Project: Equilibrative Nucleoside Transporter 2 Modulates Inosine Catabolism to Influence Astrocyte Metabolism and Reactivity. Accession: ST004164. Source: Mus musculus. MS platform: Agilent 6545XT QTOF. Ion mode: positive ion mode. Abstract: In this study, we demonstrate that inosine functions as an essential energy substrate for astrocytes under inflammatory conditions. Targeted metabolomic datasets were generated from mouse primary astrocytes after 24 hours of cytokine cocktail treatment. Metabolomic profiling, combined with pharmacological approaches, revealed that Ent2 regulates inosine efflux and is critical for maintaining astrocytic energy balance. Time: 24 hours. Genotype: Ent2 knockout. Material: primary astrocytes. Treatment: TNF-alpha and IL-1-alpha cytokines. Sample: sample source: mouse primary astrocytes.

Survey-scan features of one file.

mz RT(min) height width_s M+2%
322.259 5.09 9.0e2 25 -
228.226 5.10 1.5e3 73 -
705.979 5.10 5.5e2 2 -
333.194 5.10 4.6e2 3 -
101.060 5.10 3.5e2 8 -
690.005 5.10 2.8e2 2 -
630.069 5.11 1.6e3 4 -
683.998 5.11 9.8e2 4 -
138.055 5.11 6.8e2 3 -
320.218 5.11 6.8e2 9 -
463.317 5.11 4.8e2 29 -
402.097 5.11 3.2e2 3 -
155.070 5.11 2.9e2 8 -
123.117 5.11 2.4e2 3 -
668.024 5.11 1.2e3 4 -
375.098 5.11 1.0e3 5 -
86.060 5.11 6.8e2 38 -
186.075 5.11 6.6e2 4 -
446.134 5.11 6.3e2 2 -
466.131 5.11 6.1e2 2 -
702.070 5.11 5.1e2 3 -
652.051 5.11 4.7e2 2 -
104.071 5.11 4.4e2 19 -
686.095 5.11 3.6e2 3 -
107.086 5.11 3.1e2 9 -
122.081 5.12 7.7e2 3 -
130.050 5.12 4.6e2 6 -
100.076 5.12 4.5e2 4 -
102.055 5.12 4.3e2 8 -
99.044 5.12 4.2e2 25 -
153.091 5.12 3.6e2 6 -
115.076 5.12 3.2e2 13 -
425.362 5.12 2.8e2 3 -
123.055 5.13 9.0e2 5 -
78.985 5.13 5.8e2 21 -
167.107 5.13 5.6e2 72 -
121.101 5.13 4.8e2 48 -
429.240 5.13 4.6e2 47 -
109.101 5.13 4.5e2 52 -
95.060 5.13 4.2e2 15 -
156.076 5.13 3.6e2 3 -
182.081 5.13 3.4e2 4 -
116.107 5.14 9.7e2 29 -
196.868 5.14 6.7e2 3 -
437.302 5.14 5.4e2 25 -
139.075 5.14 3.5e2 21 -
103.086 5.14 3.3e2 3 -
212.842 5.15 7.9e2 4 -
335.074 5.16 5.0e2 3 -
77.038 5.16 4.6e2 65 -
79.054 5.16 4.5e2 24 -
111.044 5.16 4.3e2 6 -
195.138 5.16 3.0e2 4 -
251.982 5.16 2.9e2 5 -
157.170 5.16 2.9e2 5 -
178.874 5.17 5.2e2 5 -
298.813 5.17 4.8e2 3 -
162.899 5.17 3.5e2 4 -
165.054 5.17 3.2e2 2 -
172.181 5.18 6.2e2 6 -
128.126 5.18 4.6e2 14 -
139.094 5.18 2.9e2 3 -
338.805 5.19 5.2e2 4 -
282.839 5.19 4.4e2 3 -
266.865 5.19 3.5e2 2 -
113.115 5.20 6.9e2 5 -
103.955 5.20 5.8e2 21 -
186.197 5.20 2.6e2 3 -
144.927 5.21 9.9e2 6 -
134.026 5.21 2.8e2 2 -
94.930 5.21 3.6e2 5 -
202.180 5.22 5.3e2 71 -
88.021 5.22 4.4e2 4 -
169.085 5.22 4.1e2 6 -
112.051 5.23 1.4e3 3 -
384.980 5.23 7.6e2 2 -
400.954 5.23 6.0e2 2 -
347.025 5.23 5.5e2 2 -
111.080 5.23 5.1e2 24 -
101.060 5.23 3.6e2 3 -
324.059 5.23 3.3e2 2 -
140.126 5.23 2.4e2 3 -
325.043 5.24 8.0e2 3 -
465.332 5.24 3.4e2 10 -
375.098 5.25 1.1e3 11 -
511.095 5.25 8.9e2 4 -
490.224 5.25 6.9e2 2 -
446.135 5.25 5.6e2 9 -
111.044 5.25 2.7e2 6 -
184.073 5.26 1.0e3 5 -
527.069 5.26 8.9e2 4 -
304.161 5.26 4.2e2 2 -
182.081 5.26 3.6e2 5 -
348.070 5.26 5.1e2 4 -
269.944 5.26 5.0e2 3 -
154.059 5.26 4.9e2 2 -
248.035 5.26 2.9e2 2 -
234.025 5.27 1.5e3 3 -
656.095 5.27 1.3e3 2 -
672.069 5.27 1.3e3 2 -
